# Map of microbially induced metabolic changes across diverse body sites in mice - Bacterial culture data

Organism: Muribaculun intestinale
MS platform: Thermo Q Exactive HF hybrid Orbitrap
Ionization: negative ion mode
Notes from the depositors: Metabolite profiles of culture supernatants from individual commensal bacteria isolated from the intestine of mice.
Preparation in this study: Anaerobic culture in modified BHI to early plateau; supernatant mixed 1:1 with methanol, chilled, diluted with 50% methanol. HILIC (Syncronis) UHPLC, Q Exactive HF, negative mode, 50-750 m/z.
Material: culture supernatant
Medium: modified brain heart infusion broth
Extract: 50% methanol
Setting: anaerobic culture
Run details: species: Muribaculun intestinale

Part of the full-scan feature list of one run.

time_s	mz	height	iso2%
369	293.149	5.3e4	-
369	147.941	1.9e4	-
369	571.272	1.4e4	-
369	118.930	1.2e4	-
369	87.024	1.2e4	-
370	229.045	4.5e4	-
370	123.911	2.2e4	-
370	295.111	2.0e4	-
370	274.888	1.8e4	-
371	150.055	3.7e4	-
371	247.111	3.4e4	-
371	394.171	1.5e4	-
371	306.156	1.1e5	-
371	459.153	5.7e4	-
371	306.093	2.8e4	-
371	391.172	1.4e4	-
372	283.126	6.8e4	-
372	352.161	2.1e4	-
372	351.113	1.6e4	-
372	481.135	1.4e4	-
373	112.963	6.1e4	-
373	253.043	5.0e4	-
373	366.044	2.5e4	-
373	436.899	1.2e4	-
373	329.114	4.3e4	-
373	418.057	4.2e4	-
373	123.911	3.5e4	-
373	363.113	2.6e4	-
373	486.044	2.3e4	-
373	396.137	2.3e4	-
373	273.072	1.9e4	-
373	434.031	1.8e4	-
374	112.963	2.9e4	-
374	350.132	1.7e4	-
374	112.975	1.5e4	-
374	321.030	1.4e4	-
374	395.892	1.3e4	-
374	112.973	1.3e4	-
374	397.101	1.2e4	-
375	283.119	4.1e4	-
375	267.091	2.6e4	-
375	84.990	9.3e4	-
375	222.982	8.6e4	-
375	374.931	3.4e4	-
375	129.975	3.4e4	-
375	306.943	3.3e4	-
375	634.322	2.6e4	-
375	260.915	2.4e4	-
375	256.919	2.3e4	-
375	113.010	2.0e4	-
375	361.136	1.8e4	-
375	219.983	1.3e4	-
376	293.149	4.2e4	-
376	358.179	2.9e4	-
376	328.902	2.9e4	-
376	394.194	2.3e4	-
376	243.061	1.5e4	-
376	190.842	1.3e4	-
376	472.831	1.3e4	-
376	562.811	1.2e4	-
377	112.963	1.2e5	-
377	263.139	7.3e4	-
377	295.111	2.2e4	-
377	543.166	1.3e4	-
377	121.913	1.0e5	-
377	331.126	2.6e4	-
377	462.181	1.3e4	-
377	399.113	1.2e4	-
378	356.145	7.7e4	-
378	151.996	3.1e4	-
378	378.126	2.3e4	-
378	112.975	1.9e4	-
378	446.113	1.8e4	-
378	425.202	1.5e4	-
378	165.902	1.3e4	-
378	424.132	1.3e4	-
378	152.977	1.3e4	-
378	426.166	1.1e4	-
379	123.911	4.4e4	-
379	192.928	4.2e4	-
379	314.134	3.6e4	-
379	112.976	2.9e4	-
379	510.905	2.7e4	-
379	249.804	1.8e4	-
379	358.957	9.5e4	-
379	395.892	3.3e4	-
379	488.059	2.7e4	-
379	316.165	1.7e4	-
380	112.993	3.1e4	-
380	112.994	2.9e4	-
380	112.975	2.3e4	-
380	112.977	2.2e4	-
380	646.879	1.4e4	-
380	689.833	1.3e4	-
380	112.665	1.7e4	-
380	113.307	1.5e4	-
380	344.217	1.1e4	-
381	224.998	2.2e4	-
382	84.990	9.2e4	-
382	426.944	5.8e4	-
382	401.911	5.7e4	-
382	494.931	4.8e4	-
382	112.993	3.1e4	-
382	562.918	3.0e4	-
382	287.970	3.0e4	-
382	606.867	2.8e4	-
382	578.892	2.1e4	-
382	435.892	1.6e4	-
382	396.893	1.4e4	-
382	100.933	1.2e4	-
382	279.108	1.0e5	-
382	530.863	9.4e4	7
382	334.918	7.5e4	-
382	589.898	6.7e4	-
382	402.905	6.5e4	-
382	163.060	3.4e4	-
382	422.936	3.4e4	-
382	666.838	3.0e4	-
382	292.985	3.0e4	-
382	442.918	2.7e4	-
382	235.119	2.6e4	-
382	355.957	2.5e4	-
382	558.260	2.2e4	-
382	664.869	2.1e4	-
382	234.100	2.0e4	-
382	630.905	2.0e4	-
382	181.017	1.8e4	-
382	602.052	1.7e4	-
382	606.873	1.6e4	-
382	424.935	1.6e4	-
382	674.854	1.5e4	-
382	428.959	1.5e4	-
382	180.928	1.3e4	-
382	630.877	1.2e4	-
382	300.119	1.2e4	-
383	324.906	2.3e4	-
384	698.863	3.2e4	-
384	334.924	2.4e4	-
384	331.001	2.2e4	-
384	578.866	1.7e4	-
384	491.931	1.5e4	-
384	194.891	1.3e4	-
384	740.843	9.6e4	-
384	688.830	9.4e4	-
384	250.963	9.2e4	-
384	386.938	5.4e4	-
384	557.257	5.1e4	-
384	392.894	3.1e4	-
384	395.892	2.9e4	-
384	396.889	2.9e4	-
384	248.886	2.8e4	-
384	534.065	2.6e4	-
384	625.244	2.2e4	-
384	590.899	2.0e4	-
384	732.856	2.0e4	-
384	622.841	1.9e4	-
384	316.841	1.8e4	-
384	551.281	1.5e4	-
384	693.231	1.5e4	-
384	734.825	1.2e4	-
385	360.972	2.3e4	-
385	706.849	1.9e4	-
385	146.908	1.5e4	-
385	437.163	1.3e4	-
385	460.881	1.1e4	-
385	333.924	5.4e4	-
385	112.993	3.6e4	-
385	369.176	3.4e4	-
385	179.883	1.8e4	-
385	638.862	1.2e4	-
385	496.947	1.1e4	-
386	198.944	1.8e4	-
387	112.976	2.9e4	-
387	748.830	1.3e4	-
387	318.736	5.9e4	-
387	614.824	3.6e4	-
387	112.975	2.4e4	-
387	249.033	1.7e4	-
387	179.879	1.4e4	-
387	542.244	1.4e4	-
387	229.118	1.3e4	-
388	620.843	1.2e5	-
388	180.875	7.9e4	-
388	598.850	5.2e4	-
388	605.872	4.3e4	-
388	546.837	4.3e4	-
388	395.892	3.1e4	-
388	299.918	2.7e4	-
388	418.879	2.5e4	-
388	704.804	2.2e4	-
388	682.811	2.1e4	-
388	402.911	2.0e4	-
388	266.937	1.8e4	-
388	423.944	1.6e4	-
389	112.995	3.0e4	-
389	636.817	2.8e4	-
389	398.885	1.5e4	-
389	130.963	1.2e4	-
389	266.931	6.6e4	-
389	478.850	5.1e4	-
389	420.072	3.3e4	-
389	182.873	3.0e4	-
389	112.977	3.0e4	-
389	259.918	1.4e4	-
389	352.161	1.4e4	-
389	148.043	1.2e4	-
389	690.828	1.1e4	-
390	94.980	4.0e4	-
390	306.156	2.0e4	-
390	427.181	1.6e4	-
390	162.967	1.4e4	-
390	330.898	1.3e4	-
390	517.004	1.2e4	-
391	185.056	1.8e4	-
391	100.933	1.1e4	-
392	297.069	1.2e5	-
392	84.990	9.0e4	-
392	300.191	6.1e4	-
392	265.936	4.1e4	-
392	433.043	3.2e4	-
392	112.978	2.8e4	-
392	112.979	2.3e4	-
392	501.030	2.2e4	-
392	482.051	2.0e4	-
392	347.121	1.8e4	-
392	113.010	1.5e4	-
392	621.846	1.4e4	-
392	410.863	1.1e5	-
392	466.077	5.7e4	-
392	365.056	5.6e4	-
392	279.134	4.0e4	-
392	123.911	3.8e4	-
392	500.842	3.1e4	-
392	568.829	3.0e4	-
392	395.892	2.2e4	-
392	368.178	2.1e4	-
392	399.094	2.1e4	-
392	432.855	2.0e4	-
392	625.333	1.9e4	-
392	556.046	1.8e4	-
392	319.051	1.7e4	-
392	364.868	1.7e4	-
392	426.836	1.5e4	-
392	417.885	1.4e4	-
392	180.927	1.3e4	-
392	181.018	1.3e4	-
392	234.831	1.3e4	-
392	399.090	1.3e4	-
392	381.030	1.1e4	-
393	112.963	1.1e5	-
393	192.928	3.9e4	-
393	367.905	2.0e4	-
393	165.902	1.2e4	-
394	112.975	2.5e4	-
394	84.990	8.1e4	-
394	112.993	3.3e4	-
394	355.161	2.6e4	-
394	350.892	2.4e4	-
394	327.133	1.6e4	-
394	147.938	1.4e4	-
395	280.907	1.0e5	-
395	112.963	9.4e4	-
395	179.055	5.6e4	-
395	129.962	2.6e4	-
395	268.177	2.5e4	-
395	352.085	2.3e4	-
395	494.824	1.1e4	-
396	112.995	2.3e4	-
396	417.085	1.4e4	-
396	256.093	2.3e4	-
397	281.110	5.6e4	-
397	192.928	3.9e4	-
397	112.977	3.0e4	-
397	349.098	2.5e4	-
397	550.038	1.4e4	-
397	282.905	1.3e4	-
397	190.842	1.3e4	-
397	102.948	1.1e5	-
397	130.957	9.9e4	-
397	342.875	6.7e4	-
397	331.107	5.1e4	-
397	486.866	2.8e4	-
397	112.993	2.5e4	-
397	620.306	1.5e4	-
397	228.797	1.3e4	-
397	389.145	1.2e4	-
398	112.963	9.5e4	-
398	159.869	8.9e4	-
398	329.110	2.9e4	-
398	330.202	1.4e4	-
399	390.879	8.4e4	-
399	261.123	7.9e4	-
399	442.892	5.9e4	-
399	226.801	4.6e4	-
399	316.873	4.4e4	-
399	324.888	4.3e4	-
399	376.902	4.1e4	-
399	256.901	3.8e4	-
399	384.860	3.7e4	-
399	226.799	2.2e4	-
399	318.870	1.5e4	-
399	136.909	9.6e4	-
399	182.896	7.2e4	-
399	348.812	2.3e4	-
399	92.920	2.2e4	-
399	364.786	1.7e4	-
399	250.883	1.5e4	-
399	176.888	1.4e4	-
399	319.081	1.2e4	-
400	179.840	9.6e4	-
400	94.907	5.7e4	-
400	247.111	5.5e4	-
400	558.591	2.6e4	-
400	195.759	2.3e4	-
400	182.834	2.2e4	-
400	514.610	2.2e4	-
400	92.923	2.1e4	-
400	265.849	1.9e4	-
400	267.847	1.3e4	-
400	162.824	1.2e4	-
401	166.834	3.8e4	-
401	414.667	2.2e4	-
401	184.831	2.2e4	-
401	636.517	1.8e4	-
401	92.921	1.7e4	-
401	458.649	9.0e4	-
401	404.684	6.6e4	-
401	398.693	5.0e4	-
401	156.877	4.6e4	-
401	221.902	3.5e4	-
401	242.789	2.9e4	-
401	355.161	2.6e4	-
401	240.792	2.4e4	-
401	220.797	2.4e4	-
401	336.713	1.9e4	-
401	478.147	1.5e4	-
401	497.675	1.4e4	-
401	638.515	1.4e4	-
401	172.851	1.3e4	-
401	513.648	1.3e4	-
401	244.786	1.2e4	-
401	199.857	1.2e4	-
401	610.507	1.2e4	-
401	160.858	1.1e4	-
402	460.646	9.1e4	-
402	346.726	8.5e4	-
402	214.835	7.6e4	-
402	358.706	6.9e4	-
402	302.744	6.9e4	-
402	520.601	6.8e4	-
402	462.643	6.2e4	-
402	446.669	5.8e4	-
402	418.661	5.6e4	-
402	416.664	5.6e4	-
402	360.703	5.2e4	-
402	500.633	4.8e4	-
402	476.619	4.6e4	-
402	592.536	3.8e4	-
402	560.588	3.4e4	-
402	356.709	3.3e4	-
402	536.575	3.2e4	-
402	420.658	3.2e4	-
402	464.640	3.1e4	-
402	391.137	2.9e4	-
402	495.947	2.9e4	-
402	532.581	2.8e4	-
402	590.539	2.6e4	-
402	594.534	2.5e4	-
402	390.707	2.3e4	-
402	596.531	2.0e4	-
402	492.593	1.9e4	-
402	230.809	1.9e4	-
402	511.920	1.9e4	-
402	211.873	1.7e4	-
402	480.614	1.6e4	-
402	652.492	1.6e4	-
402	572.568	1.5e4	-
402	453.693	1.4e4	-
402	548.555	1.4e4	-
402	451.965	1.4e4	-
402	432.638	1.3e4	-
402	338.710	1.3e4	-
402	422.655	1.3e4	-
402	374.679	1.2e4	-
402	492.719	1.2e4	-
402	308.779	1.2e4	-
402	515.645	1.1e4	-
402	203.889	1.1e4	-
402	569.879	1.1e4	-
402	300.747	1.2e5	-
402	340.735	1.2e5	-
402	288.767	1.0e5	-
402	378.033	9.0e4	-
402	298.750	8.0e4	-
402	518.604	7.9e4	-
402	388.710	7.3e4	-
402	502.630	6.6e4	-
402	576.562	6.4e4	-
402	516.607	6.3e4	-
402	474.622	4.5e4	-
